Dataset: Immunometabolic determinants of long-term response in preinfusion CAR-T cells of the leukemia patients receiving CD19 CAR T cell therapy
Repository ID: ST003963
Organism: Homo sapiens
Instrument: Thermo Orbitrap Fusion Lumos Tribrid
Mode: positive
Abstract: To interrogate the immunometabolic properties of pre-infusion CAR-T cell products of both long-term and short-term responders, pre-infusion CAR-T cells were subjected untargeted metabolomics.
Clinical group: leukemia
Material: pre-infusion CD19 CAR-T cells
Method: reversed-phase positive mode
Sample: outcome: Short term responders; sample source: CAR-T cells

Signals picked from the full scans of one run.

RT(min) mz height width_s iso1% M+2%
11.66 150.1026 9.1e5 3 - -
11.66 138.1025 8.4e5 4 - -
11.66 176.0931 8.2e5 4 - -
11.66 137.0821 6.5e5 8 - -
11.66 204.1242 4.8e5 8 - -
11.66 203.1038 4.7e5 5 - -
11.66 127.0865 4.5e5 161 - -
11.66 169.1083 4.1e5 2 - -
11.66 231.1354 3.4e5 6 - -
11.66 242.1149 3.2e5 2 - -
11.66 243.1353 3.0e5 3 - -
11.66 125.0821 2.9e5 4 - -
11.66 256.1306 2.9e5 4 - -
11.66 164.1181 2.8e5 4 - -
11.66 241.1197 2.8e5 5 - -
11.66 215.1039 2.8e5 6 - -
11.66 218.1399 2.4e5 7 - -
11.66 195.0877 2.2e5 4 - -
11.66 212.2372 2.2e5 15 - -
11.66 164.0930 2.1e5 6 - -
11.66 208.1192 1.8e5 6 - -
11.66 206.1035 1.7e5 7 - -
11.66 218.1035 1.6e5 5 - -
11.66 144.0768 1.6e5 3 - -
11.67 136.0868 1.2e6 3 - -
11.67 229.1197 3.8e5 6 - -
11.67 209.1032 2.6e5 8 - -
11.67 191.1292 2.2e5 4 - -
11.67 131.0814 2.1e5 4 - -
11.70 1074.3052 2.4e5 13 - -
11.70 1146.3254 1.9e5 10 - -
11.71 664.4589 6.6e5 14 24 -
11.71 854.4066 4.6e5 14 - -
11.71 780.3880 3.9e5 15 75 -
11.71 620.4373 3.0e5 5 37 -
11.71 856.4061 2.9e5 14 - -
11.71 929.4261 2.9e5 11 - -
11.71 290.1600 2.7e5 13 - -
11.71 708.4898 2.6e5 4 - -
11.71 1072.3073 2.5e5 15 - -
11.71 550.6291 2.5e5 17 - -
11.71 571.4293 2.3e5 3 - -
11.71 706.3693 2.1e5 14 - -
11.71 758.2218 2.0e5 19 - -
11.71 1222.3433 2.0e5 8 68 -
11.71 931.4249 1.8e5 10 - -
11.71 576.4111 1.8e5 4 - -
11.71 752.5166 1.6e5 5 - -
11.73 122.0712 9.4e5 5 - -
11.73 311.1265 2.5e5 5 - -
11.73 137.0959 1.9e5 21 - -
11.73 759.2227 1.7e5 28 - -
11.74 123.0802 5.2e5 10 - -
11.74 549.4163 2.2e5 4 - -
11.75 483.4057 1.9e5 3 - -
11.75 178.2849 5.5e5 2 - -
11.75 930.4248 2.1e5 16 - -
11.75 527.4034 1.6e5 5 - -
11.80 362.8997 1.5e5 10 - -
11.81 123.0801 5.2e5 6 - -
11.81 616.4787 3.7e5 9 - -
11.81 277.9221 2.9e5 10 - -
11.81 226.0122 2.0e5 10 - -
11.82 663.4541 8.7e5 15 - -
11.82 192.9444 1.8e5 11 - -
11.83 566.5704 3.9e5 11 - -
11.83 632.6342 2.5e5 9 - -
11.83 811.1065 1.7e5 6 - -
11.84 512.4682 9.0e5 3 47 -
11.84 343.1315 4.4e5 7 - -
11.84 893.7999 2.0e5 11 - -
11.84 891.7838 1.6e5 17 - -
11.84 865.5299 1.6e5 8 - -
11.85 112.0868 8.5e5 2 - -
11.85 126.1025 8.1e5 3 - -
11.85 163.0977 8.0e5 2 - -
11.85 122.0712 7.0e5 4 - -
11.85 153.1135 4.9e5 5 - -
11.85 136.0868 4.8e5 4 - -
11.85 140.0817 4.7e5 4 - -
11.85 165.1133 3.8e5 5 - -
11.85 161.0821 3.1e5 4 - -
11.85 918.8116 1.7e5 11 75 -
11.85 593.5143 1.6e5 11 - -
11.85 565.5671 8.9e5 12 - -
11.86 892.7955 3.3e5 10 - -
11.86 938.8373 2.4e5 12 - -
11.86 936.8229 2.3e5 10 - -
11.86 824.7686 2.1e5 8 - -
11.86 282.2792 2.0e5 8 - -
11.86 823.7580 2.0e5 14 - -
11.86 1149.0726 1.8e5 13 82 42
11.86 617.4820 1.7e5 11 - -
11.88 898.7860 8.0e5 10 66 -
11.88 551.5038 4.1e5 9 - -
11.88 619.5295 2.5e5 8 49 -
11.88 520.5091 2.0e5 12 52 -
11.89 752.5591 4.6e5 9 - -
11.89 867.5442 2.7e5 11 65 -
11.89 910.8064 2.6e5 10 - -
11.89 611.6260 2.5e5 9 - -
11.89 475.2975 2.4e5 13 - -
11.90 603.5351 1.5e6 11 50 -
11.90 900.8005 1.3e6 8 63 -
11.90 601.5196 8.6e5 10 38 -
11.90 575.5037 8.3e5 10 43 -
11.90 720.5895 8.3e5 12 - -
11.90 744.5541 7.9e5 13 47 -
11.90 178.2826 7.5e5 5 - -
11.90 872.7703 6.0e5 9 62 -
11.90 123.0804 4.7e5 9 - -
11.90 792.5521 4.3e5 11 - -
11.90 822.7551 4.3e5 7 - -
11.90 522.3557 4.2e5 12 - -
11.90 736.5425 3.7e5 12 48 31
11.90 611.1852 3.7e5 20 - -
11.90 795.5718 2.9e5 10 - -
11.90 549.4881 2.7e5 9 - -
11.90 610.6244 2.7e5 8 - -
11.90 890.7805 2.4e5 8 - -
11.90 789.5246 2.3e5 8 - -
11.90 776.5574 2.3e5 9 - -
11.90 625.5189 2.3e5 10 - -
11.90 816.5494 2.1e5 10 - -
11.90 774.6370 2.0e5 13 - -
11.90 862.7859 2.0e5 8 - -
11.90 895.5747 1.7e5 8 - -
11.90 836.7706 1.6e5 7 - -
11.90 250.9030 1.5e5 6 - -
11.91 107.9667 7.6e5 14 - -
11.91 799.6695 5.5e5 11 57 -
11.91 767.5410 5.4e5 9 - -
11.91 796.5835 4.3e5 13 - -
11.91 750.5429 4.2e5 10 51 -
11.91 772.5836 2.8e5 11 - -
11.91 719.5428 2.1e5 12 66 -
11.91 552.5070 1.9e5 9 - -
11.91 928.7729 1.8e5 9 - -
11.91 912.8211 1.7e5 10 77 -
11.92 814.5359 2.5e5 8 - -
11.92 753.5626 1.8e5 11 - -
11.93 746.5692 6.5e5 11 41 -
11.93 311.9293 3.0e5 7 - -
11.93 612.1832 2.9e5 14 40 -
11.93 724.5281 2.8e5 8 - -
11.93 729.6470 2.1e5 9 - -
11.93 599.5038 2.0e5 13 - -
11.93 371.1629 1.9e5 7 - -
11.93 840.6469 1.5e5 5 68 -
11.93 689.5600 1.5e5 10 - -
11.94 733.5578 1.5e6 12 - -
11.94 768.5525 1.1e6 9 43 -
11.94 766.5376 1.0e6 10 - -
11.94 357.1473 9.5e5 4 29 -
11.94 130.1589 9.1e5 18 - -
11.94 719.5786 7.6e5 11 - -
11.94 730.5387 7.2e5 12 - -
11.94 787.6690 7.0e5 10 24 -
11.94 790.5358 6.9e5 8 42 -
11.94 118.0861 6.4e5 11 - -
11.94 801.6841 6.1e5 11 46 -
11.94 794.5681 5.7e5 9 - -
11.94 770.5678 5.2e5 10 - -
11.94 771.5143 4.3e5 7 - -
11.94 774.5416 3.8e5 7 66 -
11.94 692.5593 3.2e5 11 - -
11.94 740.5229 2.9e5 10 70 -
11.94 655.5663 2.6e5 7 - -
11.94 780.5898 2.5e5 12 - -
11.94 798.6373 2.3e5 11 - -
11.94 778.5740 1.9e5 12 - -
11.94 732.5857 1.7e5 8 - -
11.95 178.2850 1.2e6 6 - -
11.95 536.1658 1.2e6 17 45 29
11.95 747.6100 1.2e6 11 - -
11.95 605.5503 1.1e6 8 36 -
11.95 243.9418 1.1e6 6 - -
11.95 833.5880 9.4e5 10 - -
11.95 774.6008 8.5e5 11 - -
11.95 612.6286 7.8e5 6 - -
11.95 856.5824 6.7e5 10 55 -
11.95 610.1845 6.4e5 18 - -
11.95 785.6540 5.5e5 12 31 -
11.95 627.5348 4.7e5 7 42 -
11.95 835.6657 4.6e5 7 47 -
11.95 830.7490 4.4e5 11 36 -
11.95 906.6068 4.4e5 5 64 28
11.95 858.5988 4.4e5 11 - -
11.95 885.5461 4.2e5 4 35 -
11.95 748.5280 3.7e5 10 58 -
11.95 718.5388 3.6e5 11 - -
11.95 184.0735 3.6e5 12 - -
11.95 704.5228 3.3e5 11 42 -
11.95 644.6818 3.3e5 5 - -
11.95 817.6476 3.2e5 8 - -
11.95 793.5549 2.6e5 9 - -
11.95 748.5828 2.6e5 12 - -
11.95 809.6357 2.6e5 9 54 -
11.95 722.5555 2.6e5 7 - -
11.95 731.6065 2.4e5 10 - -
